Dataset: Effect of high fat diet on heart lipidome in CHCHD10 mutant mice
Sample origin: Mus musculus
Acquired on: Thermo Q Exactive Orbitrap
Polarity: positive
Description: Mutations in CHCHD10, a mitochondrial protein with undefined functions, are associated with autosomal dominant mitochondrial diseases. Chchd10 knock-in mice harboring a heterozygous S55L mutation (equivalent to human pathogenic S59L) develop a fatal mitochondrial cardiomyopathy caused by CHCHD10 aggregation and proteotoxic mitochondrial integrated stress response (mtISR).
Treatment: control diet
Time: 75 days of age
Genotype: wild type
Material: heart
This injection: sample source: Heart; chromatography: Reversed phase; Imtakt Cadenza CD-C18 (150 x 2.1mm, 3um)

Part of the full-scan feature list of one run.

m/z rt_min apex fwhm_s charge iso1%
871.657 19.99 4.6e5 12 - -
914.723 19.99 4.6e5 9 1 75
622.541 19.99 4.6e5 8 - -
551.631 19.99 3.3e5 15 - -
818.641 20.01 2.9e6 10 1 46
830.566 20.01 1.1e6 9 1 51
822.540 20.01 8.3e5 8 1 51
715.527 20.01 7.5e5 10 1 42
1050.837 20.01 6.3e5 8 1 82
1177.781 20.01 5.0e5 7 - -
600.533 20.01 4.7e5 8 - -
520.509 20.01 4.7e5 13 - -
928.739 20.01 4.3e5 13 1 82
885.670 20.01 3.2e5 12 - -
738.590 20.01 3.1e5 10 - -
578.550 20.03 2.3e6 10 1 40
731.577 20.03 2.2e6 9 - -
560.540 20.03 2.2e6 10 1 45
1155.802 20.03 1.6e6 9 1 76
704.595 20.03 1.6e6 10 1 48
637.555 20.03 5.2e5 10 1 47
1025.736 20.03 4.4e5 7 - -
764.520 20.03 3.6e5 10 - -
766.538 20.03 3.2e5 13 - -
710.571 20.05 4.4e6 15 1 51
742.536 20.05 1.7e6 9 1 42
540.534 20.05 1.3e6 8 1 37
816.525 20.05 1.1e6 6 1 58
730.610 20.05 8.0e5 15 - -
579.535 20.05 6.4e5 9 1 18
896.648 20.05 6.2e5 7 1 58
790.576 20.05 5.7e5 7 - -
879.696 20.05 4.2e5 7 - -
723.511 20.05 3.7e5 34 - -
642.582 20.05 3.6e5 7 - -
511.472 20.05 3.1e5 7 - -
890.662 20.07 1.7e6 9 1 55
856.677 20.07 5.7e5 7 - -
731.500 20.07 4.1e5 12 - -
717.589 20.07 4.0e5 8 - -
793.613 20.09 4.3e6 13 1 66
822.599 20.09 2.6e6 13 1 71
898.729 20.09 4.6e5 8 1 79
392.288 20.09 3.1e5 8 - -
599.503 20.11 4.4e6 16 1 44
833.603 20.11 6.1e5 11 - -
855.658 20.11 5.6e5 13 - -
847.689 20.11 4.6e5 7 - -
912.743 20.11 4.0e5 12 1 64
932.703 20.13 3.0e6 9 1 56
1180.776 20.13 1.8e6 22 1 67
784.526 20.13 1.3e6 11 1 50
807.573 20.13 1.2e6 41 - -
1134.787 20.13 5.9e5 8 1 57
732.582 20.13 5.7e5 13 1 36
886.628 20.13 4.3e5 8 - -
337.273 20.15 3.8e6 13 1 25
605.551 20.15 2.5e6 11 1 46
1163.749 20.15 1.8e6 23 1 72
954.684 20.15 1.4e6 8 1 57
818.562 20.15 1.2e6 11 1 46
1185.732 20.15 1.1e6 14 1 61
964.729 20.15 4.6e5 7 1 73
986.745 20.15 3.9e5 9 - -
766.575 20.17 3.3e6 11 1 44
707.501 20.17 1.6e6 16 1 58
878.662 20.17 1.1e6 14 1 59
716.558 20.17 7.4e5 9 1 51
791.538 20.17 6.7e5 22 - -
651.534 20.17 4.9e5 14 - -
1146.742 20.17 3.6e5 11 - -
904.744 20.17 3.5e5 8 1 39
750.559 20.19 1.6e6 45 - -
853.681 20.19 9.5e5 7 1 63
714.604 20.19 3.2e5 5 - -
824.612 20.21 3.7e6 11 1 47
691.526 20.21 2.9e6 16 1 52
872.717 20.21 2.8e6 11 1 70
799.605 20.21 9.3e5 19 - -
614.553 20.21 8.4e5 9 1 39
558.509 20.21 8.1e5 9 - -
523.472 20.21 7.8e5 11 1 20
563.465 20.21 7.1e5 8 1 46
835.665 20.21 3.7e5 5 - -
365.305 20.21 3.5e5 9 - -
639.495 20.23 3.4e6 8 1 36
617.514 20.23 1.7e6 11 1 50
655.470 20.23 1.2e6 8 1 42
783.631 20.23 9.2e5 8 1 40
700.567 20.23 8.9e5 19 1 52
1108.772 20.23 6.9e5 7 1 53
361.273 20.23 5.7e5 11 - -
1145.738 20.23 5.3e5 18 - -
1130.752 20.23 4.6e5 5 - -
662.948 20.23 4.5e5 24 - -
648.556 20.23 4.0e5 12 - -
563.551 20.23 3.2e5 7 - -
665.511 20.25 6.2e6 9 1 48
805.676 20.25 5.6e6 12 1 54
756.633 20.25 3.4e6 11 1 41
681.484 20.25 3.0e6 13 1 41
778.619 20.25 2.3e6 9 1 47
738.623 20.25 1.1e6 8 1 55
338.341 20.25 4.3e5 42 - -
769.588 20.25 3.6e5 9 - -
822.635 20.27 3.9e6 11 1 53
853.647 20.27 1.0e6 9 - -
605.454 20.27 8.4e5 12 1 33
285.242 20.27 6.4e5 9 - -
829.681 20.27 5.0e5 7 - -
958.717 20.27 4.3e5 14 1 74
536.165 20.27 3.9e5 25 - -
567.498 20.27 3.2e5 9 - -
702.604 20.27 3.2e5 8 - -
643.529 20.29 4.0e6 11 1 47
669.544 20.29 2.0e6 16 1 42
589.479 20.29 1.4e6 11 1 46
625.519 20.29 1.0e6 12 1 48
1006.814 20.29 8.1e5 11 1 62
808.666 20.29 3.1e5 7 - -
825.685 20.30 3.7e6 11 1 48
549.487 20.30 1.7e6 12 1 40
794.644 20.30 1.7e6 13 - -
852.587 20.30 1.5e6 8 1 74
1188.783 20.30 6.7e5 8 - -
1193.778 20.30 5.4e5 22 - -
693.533 20.30 4.5e5 13 - -
697.364 20.32 1.3e6 10 1 32
387.289 20.32 6.7e5 9 - -
660.952 20.32 3.2e5 14 - -
736.587 20.34 4.3e6 10 1 43
922.290 20.34 5.8e5 7 1 93
870.622 20.34 5.0e5 9 - -
757.594 20.34 4.8e5 10 - -
741.543 20.34 4.0e5 15 - -
526.293 20.34 3.5e5 9 - -
759.577 20.34 3.2e5 19 - -
385.273 20.36 3.9e5 12 - -
854.594 20.36 3.1e5 13 - -
916.678 20.38 5.2e6 9 1 64
876.683 20.38 2.1e6 9 1 44
311.258 20.38 1.1e6 14 - -
854.662 20.38 9.6e5 14 1 66
893.680 20.38 6.9e5 12 - -
905.710 20.38 6.0e5 10 1 64
664.573 20.38 5.6e5 6 - -
742.575 20.38 5.0e5 14 - -
808.607 20.38 4.0e5 5 - -
363.289 20.38 4.0e5 6 - -
842.544 20.40 1.7e6 10 1 55
627.534 20.40 1.4e6 14 1 45
850.630 20.40 3.8e5 19 - -
802.573 20.42 4.4e6 12 1 50
846.648 20.42 5.2e5 8 - -
818.542 20.42 5.2e5 6 - -
821.650 20.44 4.9e6 12 1 50
770.603 20.44 1.3e6 10 1 56
848.553 20.44 1.2e6 13 1 50
914.721 20.44 4.8e5 14 1 73
743.579 20.44 3.7e5 8 - -
1197.772 20.46 3.4e5 13 - -
604.506 20.48 5.2e6 9 1 41
890.663 20.48 5.1e6 9 1 52
1132.094 20.48 4.5e6 6 1 81
667.671 20.48 3.3e6 9 1 51
653.655 20.48 3.3e6 9 1 47
530.529 20.48 2.3e6 9 1 39
264.268 20.48 1.0e6 8 - -
639.637 20.48 8.8e5 8 1 45
672.556 20.48 7.5e5 9 1 45
1170.049 20.48 4.8e5 5 - -
797.623 20.48 3.8e5 7 - -
518.530 20.48 3.2e5 7 - -
282.279 20.48 3.1e5 8 - -
1181.039 20.50 4.5e6 6 1 82
631.470 20.50 4.1e6 8 1 37
313.273 20.50 3.9e6 9 1 24
624.604 20.50 1.7e6 9 1 34
593.515 20.50 1.3e6 8 1 41
550.628 20.50 8.9e5 26 1 48
846.635 20.50 5.8e5 7 1 41
698.569 20.50 5.8e5 12 1 50
776.594 20.50 5.1e5 5 - -
652.587 20.50 3.6e5 8 - -
652.671 20.52 4.2e5 8 - -
609.593 20.52 4.0e5 7 - -
692.618 20.52 3.5e5 7 - -
684.578 20.52 3.1e5 20 - -
822.600 20.54 2.5e6 9 1 57
664.589 20.56 2.5e6 9 1 47
678.603 20.56 1.6e6 9 1 41
972.734 20.56 1.4e6 9 1 67
994.716 20.56 1.3e6 8 1 63
618.582 20.56 1.1e6 11 - -
962.785 20.56 8.7e5 11 1 74
726.489 20.56 5.9e5 8 1 57
598.576 20.56 3.9e5 6 - -
733.516 20.56 3.7e5 14 - -
263.237 20.56 3.1e5 9 - -
718.610 20.58 4.0e6 12 1 44
